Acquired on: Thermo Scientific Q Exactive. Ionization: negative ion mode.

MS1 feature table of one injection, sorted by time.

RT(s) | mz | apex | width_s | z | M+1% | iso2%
851 | 208.935 | 4.6e4 | 89 | - | - | -
854 | 141.071 | 8.4e4 | 16 | - | - | -
855 | 95.010 | 1.0e5 | 16 | - | - | -
863 | 121.014 | 6.3e4 | 57 | - | - | -
864 | 101.061 | 3.2e5 | 242 | - | - | -
864 | 313.172 | 2.2e5 | 13 | - | - | -
864 | 156.999 | 9.7e4 | 9 | - | - | -
866 | 94.951 | 1.1e5 | 25 | - | - | -
866 | 140.964 | 8.3e4 | 35 | - | - | -
866 | 130.040 | 5.6e4 | 24 | - | - | -
870 | 244.130 | 8.1e4 | 15 | - | - | -
870 | 130.041 | 4.8e4 | 35 | - | - | -
875 | 194.940 | 4.8e4 | 109 | - | - | -
876 | 156.999 | 1.1e5 | 24 | - | - | -
876 | 276.932 | 4.7e4 | 113 | - | - | -
878 | 121.014 | 5.6e4 | 10 | - | - | -
878 | 116.112 | 3.7e4 | 75 | - | - | -
882 | 107.036 | 6.0e4 | 13 | - | - | -
882 | 130.135 | 5.6e4 | 63 | - | - | -
886 | 94.951 | 1.1e5 | 27 | - | - | -
886 | 140.964 | 8.4e4 | 27 | - | - | -
888 | 232.979 | 1.6e5 | 117 | - | - | -
888 | 121.014 | 6.2e4 | 13 | - | - | -
889 | 156.944 | 4.9e4 | 98 | - | - | -
891 | 341.178 | 1.6e5 | 17 | - | - | -
891 | 232.925 | 1.4e5 | 103 | - | - | -
892 | 116.035 | 5.2e4 | 13 | - | - | -
894 | 340.924 | 4.5e4 | 106 | - | - | -
895 | 174.955 | 8.7e4 | 116 | - | - | -
897 | 196.994 | 2.3e5 | 125 | - | - | -
898 | 100.986 | 1.2e5 | 144 | - | - | -
898 | 116.035 | 4.9e4 | 6 | - | - | -
900 | 155.947 | 8.0e4 | 115 | - | - | -
901 | 313.172 | 2.0e5 | 19 | 1 | 6 | -
901 | 176.984 | 1.4e5 | 119 | - | - | -
901 | 156.999 | 1.0e5 | 9 | - | - | -
903 | 134.973 | 6.4e4 | 112 | - | - | -
903 | 121.014 | 6.4e4 | 14 | - | - | -
904 | 144.975 | 7.0e4 | 117 | - | - | -
905 | 94.951 | 1.0e5 | 5 | - | - | -
905 | 140.963 | 8.1e4 | 5 | - | - | -
905 | 130.040 | 4.5e4 | 5 | - | - | -
905 | 173.957 | 1.4e5 | 113 | - | - | -
905 | 258.921 | 4.1e4 | 107 | - | - | -
905 | 280.958 | 4.0e4 | 111 | - | - | -
905 | 137.028 | 3.7e4 | 203 | - | - | -
906 | 96.985 | 6.5e4 | 139 | - | - | -
907 | 254.961 | 5.4e4 | 109 | - | - | -
909 | 336.899 | 5.5e4 | 93 | - | - | -
912 | 120.020 | 6.9e4 | 196 | - | - | -
915 | 95.010 | 1.1e5 | 43 | - | - | -
915 | 201.020 | 3.7e4 | 113 | - | - | -
915 | 141.070 | 8.8e4 | 43 | - | - | -
915 | 198.954 | 7.1e4 | 112 | - | - | -
921 | 94.951 | 1.1e5 | 5 | - | - | -
921 | 140.964 | 9.0e4 | 15 | - | - | -
921 | 130.135 | 4.5e4 | 11 | - | - | -
922 | 154.940 | 3.7e4 | 41 | - | - | -
924 | 95.011 | 8.9e4 | 3 | - | - | -
925 | 121.014 | 6.1e4 | 6 | - | - | -
925 | 116.035 | 4.7e4 | 5 | - | - | -
926 | 156.999 | 1.1e5 | 18 | - | - | -
929 | 95.010 | 9.8e4 | 8 | - | - | -
929 | 141.070 | 9.3e4 | 8 | - | - | -
930 | 188.939 | 9.8e4 | 112 | - | - | -
930 | 123.989 | 4.6e4 | 54 | - | - | -
932 | 143.991 | 1.6e5 | 46 | - | - | -
933 | 228.932 | 1.3e5 | 109 | - | - | -
933 | 270.943 | 8.4e4 | 108 | - | - | -
934 | 94.951 | 9.8e4 | 15 | - | - | -
934 | 140.963 | 9.3e4 | 15 | - | - | -
934 | 116.035 | 4.9e4 | 10 | - | - | -
935 | 145.971 | 5.4e4 | 44 | - | - | -
936 | 121.014 | 5.6e4 | 9 | - | - | -
937 | 310.935 | 3.7e4 | 91 | - | - | -
937 | 101.981 | 8.7e4 | 44 | - | - | -
939 | 156.999 | 8.7e4 | 11 | - | - | -
939 | 162.960 | 1.9e5 | 112 | - | - | -
940 | 141.070 | 9.8e4 | 24 | - | - | -
940 | 286.974 | 5.5e4 | 110 | - | - | -
941 | 181.010 | 3.2e5 | 158 | - | - | -
941 | 204.971 | 2.2e5 | 112 | - | - | -
941 | 294.904 | 4.1e4 | 95 | - | - | -
942 | 223.020 | 1.3e5 | 160 | - | - | -
942 | 246.981 | 1.3e5 | 112 | - | - | -
944 | 130.041 | 4.2e4 | 11 | - | - | -
945 | 121.014 | 4.8e4 | 4 | - | - | -
947 | 140.964 | 9.7e4 | 24 | - | - | -
947 | 130.040 | 5.1e4 | 10 | - | - | -
950 | 121.014 | 4.7e4 | 4 | - | - | -
950 | 116.035 | 5.7e4 | 21 | - | - | -
952 | 95.010 | 7.9e4 | 9 | - | - | -
954 | 96.976 | 1.1e5 | 136 | - | - | -
954 | 313.931 | 1.2e5 | 58 | - | - | -
955 | 282.958 | 8.2e4 | 24 | - | - | -
955 | 237.950 | 7.4e4 | 16 | - | - | -
955 | 121.014 | 4.4e4 | 6 | - | - | -
956 | 247.990 | 4.6e4 | 16 | - | - | -
957 | 278.932 | 5.1e4 | 25 | - | - | -
957 | 96.939 | 1.1e5 | 7 | - | - | -
